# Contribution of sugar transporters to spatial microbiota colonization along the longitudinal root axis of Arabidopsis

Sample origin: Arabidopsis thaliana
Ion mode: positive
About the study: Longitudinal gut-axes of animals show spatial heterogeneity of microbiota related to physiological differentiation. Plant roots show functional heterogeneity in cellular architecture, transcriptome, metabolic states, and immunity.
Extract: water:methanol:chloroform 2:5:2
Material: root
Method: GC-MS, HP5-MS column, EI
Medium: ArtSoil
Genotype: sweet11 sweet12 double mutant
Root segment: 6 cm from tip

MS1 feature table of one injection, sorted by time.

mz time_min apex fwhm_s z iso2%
577.2 21.47 2.2e3 2 1 -
475.0 21.47 2.1e3 2 1 -
413.1 21.47 2.0e3 1 - -
458.9 21.47 2.0e3 2 1 -
340.0 21.47 1.7e3 1 - -
156.0 21.47 1.6e3 16 - -
401.0 21.47 7.3e3 2 1 -
145.0 21.47 3.5e3 2 - -
433.1 21.47 2.3e3 2 1 16
413.0 21.47 2.1e3 2 1 -
489.1 21.47 2.1e3 2 - -
280.1 21.47 2.0e3 2 - -
95.1 21.54 1.6e3 2 - -
297.1 21.61 2.7e3 2 1 -
239.1 21.61 4.1e3 2 - -
361.1 21.61 3.2e3 3 1 29
159.0 21.61 2.4e3 2 1 -
203.0 21.61 2.0e3 2 - -
129.0 21.61 7.0e3 3 - -
218.1 21.61 6.4e3 3 - -
357.1 21.61 4.6e3 2 1 15
137.0 21.61 3.9e3 2 - -
189.0 21.61 3.9e3 2 - -
105.0 21.61 3.4e3 3 - -
219.1 21.61 3.1e3 3 - -
257.0 21.61 2.1e3 2 1 -
157.0 21.61 1.8e3 4 - -
103.0 21.62 6.0e3 4 - -
319.1 21.62 2.8e3 2 - -
169.0 21.62 2.3e3 3 - -
231.0 21.62 1.9e3 3 - -
143.0 21.62 1.8e3 4 - -
243.0 21.62 2.0e3 4 - -
233.0 21.62 1.7e3 3 - -
197.0 21.62 5.4e3 2 1 23
305.1 21.62 4.0e3 2 1 19
259.0 21.62 1.9e3 2 - -
289.1 21.63 2.8e3 2 - -
293.1 21.63 1.6e3 2 - -
433.2 21.63 3.1e3 2 1 -
230.0 21.63 1.9e3 3 - -
318.1 21.63 3.5e3 2 - -
255.0 21.70 2.1e3 2 - -
221.0 21.83 9.5e3 2 1 18
295.1 21.83 5.5e3 2 1 28
369.1 21.84 2.6e3 2 - -
126.0 21.89 2.4e3 46 - -
149.1 21.95 1.1e4 2 - -
192.0 21.95 7.6e3 2 - -
143.0 21.95 5.3e3 2 - -
89.0 21.95 4.3e3 2 - -
115.0 21.95 3.9e3 2 - -
116.0 21.95 3.7e3 2 - -
113.0 21.95 2.3e3 2 - -
159.0 21.95 2.2e3 2 - -
323.1 21.95 2.1e3 2 - -
187.0 21.95 2.1e3 2 - -
181.0 21.95 1.8e3 2 - -
242.1 21.95 1.8e3 1 - -
146.0 21.95 1.7e3 2 - -
175.0 21.95 1.6e3 2 - -
148.0 21.95 1.4e4 2 - -
319.1 21.95 1.2e4 1 1 22
117.0 21.95 1.2e4 2 1 -
131.0 21.95 1.2e4 2 - -
229.1 21.95 9.3e3 1 - -
189.0 21.95 9.3e3 2 - -
232.1 21.95 9.3e3 2 - -
231.1 21.95 8.8e3 2 - -
293.1 21.95 7.8e3 1 - -
157.0 21.95 7.7e3 2 - -
235.1 21.95 7.3e3 2 - -
294.1 21.95 7.2e3 1 - -
203.0 21.95 6.7e3 2 - -
155.0 21.95 5.9e3 2 - -
305.1 21.95 5.9e3 2 - -
161.0 21.95 4.8e3 2 - -
233.1 21.95 4.4e3 2 - -
252.1 21.95 4.3e3 2 - -
230.1 21.95 4.2e3 2 - -
241.1 21.95 3.8e3 2 - -
101.0 21.95 3.4e3 2 - -
237.0 21.95 3.2e3 2 - -
295.0 21.95 3.2e3 2 1 -
259.1 21.95 3.1e3 2 1 25
234.1 21.95 2.9e3 1 - -
145.0 21.95 2.8e3 2 - -
183.0 21.95 2.8e3 2 - -
346.0 21.95 2.8e3 16 - -
109.0 21.95 2.8e3 5 - -
132.0 21.95 2.7e3 2 - -
317.1 21.95 2.5e3 2 - -
190.0 21.95 2.4e3 2 - -
227.1 21.95 2.2e3 3 - -
139.0 21.95 2.2e3 2 - -
307.1 21.95 2.2e3 2 - -
289.1 21.95 2.1e3 1 - -
391.1 21.95 2.1e3 2 - -
304.1 21.95 2.0e3 1 - -
99.0 21.95 2.0e3 3 - -
